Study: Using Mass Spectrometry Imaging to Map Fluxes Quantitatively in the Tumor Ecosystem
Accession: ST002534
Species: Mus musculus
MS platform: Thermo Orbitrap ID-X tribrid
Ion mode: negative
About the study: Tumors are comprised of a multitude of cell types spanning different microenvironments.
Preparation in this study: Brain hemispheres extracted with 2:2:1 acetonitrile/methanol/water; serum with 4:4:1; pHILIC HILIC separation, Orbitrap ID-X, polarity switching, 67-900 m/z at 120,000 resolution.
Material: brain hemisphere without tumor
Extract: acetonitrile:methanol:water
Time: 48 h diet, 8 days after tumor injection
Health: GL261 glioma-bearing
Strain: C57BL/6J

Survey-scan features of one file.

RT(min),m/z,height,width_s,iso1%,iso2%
12.74,96.970,3.7e3,49,-,-
12.74,121.029,3.6e3,25,-,-
12.74,396.861,2.9e3,43,-,-
12.74,724.831,2.5e3,27,-,-
12.77,570.848,7.9e3,156,-,-
12.77,125.900,5.7e3,39,-,-
12.77,96.960,3.3e3,41,-,-
12.77,102.056,2.9e3,94,-,-
12.81,216.925,2.1e4,80,-,-
12.81,256.906,5.9e3,152,-,-
12.81,94.993,5.9e3,14,-,-
12.81,96.977,5.6e3,26,-,-
12.81,144.975,5.4e3,43,-,-
12.81,107.934,5.1e3,22,-,-
12.81,93.009,2.5e3,57,-,-
12.81,179.056,2.4e3,31,-,-
12.81,171.139,2.0e3,63,-,-
12.81,472.857,1.9e3,22,-,-
12.81,116.072,1.9e3,24,-,-
12.84,130.087,2.8e3,22,-,-
12.87,351.311,5.7e3,14,-,-
12.87,195.906,4.3e3,6,-,-
12.87,403.832,1.8e3,18,-,-
12.90,92.035,3.7e4,23,-,-
12.90,234.936,1.5e4,74,-,-
12.90,88.040,6.2e3,18,-,-
12.90,178.051,5.0e3,31,-,-
12.90,88.988,3.1e3,41,-,-
12.94,394.885,1.7e4,27,-,-
12.94,95.980,9.5e3,21,-,-
12.94,90.028,6.9e3,41,-,-
12.94,166.957,6.7e3,16,-,-
12.94,592.830,5.4e3,20,-,-
12.94,93.019,5.2e3,21,-,-
12.94,96.977,5.2e3,19,-,-
12.94,157.123,4.3e3,10,-,-
12.94,274.916,3.3e3,151,-,-
12.94,278.887,3.2e3,23,-,-
12.94,614.811,2.9e3,12,-,-
12.94,111.020,2.4e3,25,-,-
